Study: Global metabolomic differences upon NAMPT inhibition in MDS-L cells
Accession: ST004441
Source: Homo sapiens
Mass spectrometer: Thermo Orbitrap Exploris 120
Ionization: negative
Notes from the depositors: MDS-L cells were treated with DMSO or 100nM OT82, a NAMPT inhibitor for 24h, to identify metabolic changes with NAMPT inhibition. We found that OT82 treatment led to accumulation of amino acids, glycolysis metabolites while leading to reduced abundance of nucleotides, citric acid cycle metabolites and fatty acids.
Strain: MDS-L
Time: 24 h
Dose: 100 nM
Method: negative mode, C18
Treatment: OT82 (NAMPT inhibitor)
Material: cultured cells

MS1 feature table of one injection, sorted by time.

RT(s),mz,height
144,285.134,3.4e4
144,80.002,3.3e4
145,525.201,3.2e5
145,115.040,1.4e5
145,818.591,5.9e4
145,269.103,5.3e4
145,599.508,4.1e4
145,135.043,3.8e4
145,243.160,3.6e4
145,535.348,3.5e4
145,185.045,3.4e4
145,357.247,3.4e4
145,528.255,3.1e4
145,240.081,3.0e4
145,343.140,2.9e4
145,250.145,2.5e5
145,541.466,1.4e5
145,617.062,7.8e4
145,317.161,3.6e4
145,611.329,1.2e5
145,283.228,9.3e4
145,299.223,4.1e4
145,409.271,3.9e4
145,533.352,3.6e5
145,135.971,9.4e4
145,310.178,8.3e4
145,174.049,7.4e4
145,171.066,6.7e4
145,618.485,6.3e4
145,653.459,5.7e4
145,579.358,5.0e4
145,536.406,4.9e4
145,445.248,4.6e4
145,596.348,4.2e4
145,137.892,4.0e4
145,303.109,3.6e4
145,680.478,3.1e4
146,103.040,2.6e5
146,613.560,1.1e5
146,117.020,4.7e4
146,146.962,3.9e4
146,543.482,1.3e5
146,128.933,4.3e4
146,623.215,4.0e4
146,66.018,3.4e4
146,115.076,3.2e4
146,580.339,2.2e5
146,236.096,1.7e5
146,229.072,8.3e4
146,840.576,4.9e4
147,136.863,2.5e5
147,281.173,1.4e5
147,194.049,1.0e5
147,245.067,6.1e4
147,673.563,5.6e4
147,295.158,4.8e4
147,241.217,4.6e4
147,775.549,4.3e4
147,158.910,4.3e4
147,425.327,4.2e4
147,247.119,3.0e4
147,505.375,1.9e5
147,83.025,1.8e5
147,607.443,1.4e5
147,590.339,6.7e4
147,212.979,5.4e4
147,544.485,5.3e4
147,307.200,4.8e4
147,542.301,3.9e4
147,189.077,2.6e4
147,301.166,2.1e5
147,158.871,1.1e5
147,133.992,9.7e4
147,447.236,5.0e4
147,315.109,2.8e4
147,361.187,2.1e5
147,588.342,1.4e5
147,337.143,1.2e5
147,539.326,8.0e4
147,297.280,7.4e4
147,347.171,6.2e4
147,315.145,5.6e4
147,231.051,4.7e4
147,510.263,4.3e4
147,264.161,4.2e4
147,698.471,4.0e4
147,71.014,3.6e4
147,339.140,3.2e4
147,183.066,3.0e4
148,121.944,4.0e4
148,182.989,3.8e4
148,468.234,2.8e4
148,297.244,3.6e5
148,426.187,1.1e5
148,483.041,5.4e4
148,114.020,5.1e4
148,171.832,4.3e4
148,449.061,4.1e4
148,447.064,1.3e5
148,242.176,4.6e4
148,627.539,3.7e4
148,451.325,3.1e4
148,96.009,3.0e4
148,117.020,3.0e4
148,329.124,2.9e4
149,189.040,1.1e5
149,430.354,4.3e4
149,862.553,4.1e4
149,185.045,3.9e4
149,579.358,3.8e4
149,145.039,3.2e4
149,180.034,1.5e5
149,269.212,1.4e5
149,397.226,1.1e5
149,417.212,3.7e4
149,487.419,3.0e4
149,113.024,2.9e4
149,173.118,2.6e4
149,83.025,2.1e5
149,538.387,3.8e4
149,513.365,3.3e4
149,333.156,3.3e4
150,299.202,1.4e5
150,629.497,8.3e4
150,94.925,4.3e4
150,451.362,3.7e4
150,117.020,2.6e4
150,243.124,6.2e4
150,68.002,3.9e4
150,134.047,3.7e4
150,327.254,3.3e4
150,491.191,3.0e4
150,275.114,2.8e4
150,585.528,1.3e5
150,679.547,4.2e4
150,285.134,4.1e4
150,671.350,3.7e4
150,569.282,3.3e4
150,369.301,1.4e5
150,443.259,7.2e4
150,130.931,4.2e4
150,145.027,3.6e4
150,369.267,3.5e4
150,760.513,3.1e4
151,225.186,3.2e5
151,555.481,1.2e5
151,162.866,4.9e4
151,83.050,4.3e4
151,392.284,3.7e4
151,366.166,3.5e4
151,140.986,3.5e4
151,164.035,2.9e4
151,160.868,6.5e4
151,633.459,4.0e4
151,269.103,3.8e4
151,299.114,3.4e4
151,255.197,3.2e4
151,447.236,3.2e4
151,408.269,1.1e5
151,117.933,8.5e4
151,307.189,4.4e4
151,285.207,3.1e4
151,159.066,1.8e5
151,159.942,6.4e4
151,279.164,4.0e4
151,698.471,3.7e4
151,160.912,3.6e4
151,240.077,3.5e4
152,301.217,2.0e5
152,543.481,1.9e5
152,226.189,6.0e4
152,836.538,4.5e4
152,137.024,4.4e4
152,285.098,4.1e4
152,183.066,3.7e4
152,479.356,3.5e4
152,779.571,3.5e4
152,112.923,3.5e4
152,313.238,2.9e4
152,247.119,2.7e4
152,564.344,3.5e5
152,99.926,1.6e5
152,426.187,8.4e4
152,301.129,5.6e4
152,207.012,5.0e4
152,442.266,4.6e4
152,840.575,4.1e4
152,80.002,4.1e4
152,248.973,3.9e4
152,313.175,3.6e4
152,818.592,3.2e4
152,239.060,3.2e5
152,589.336,1.6e5
152,223.028,1.1e5
152,165.041,6.9e4
152,84.009,5.1e4
152,128.933,4.9e4
152,153.869,4.8e4
152,211.061,4.5e4
152,337.236,4.3e4
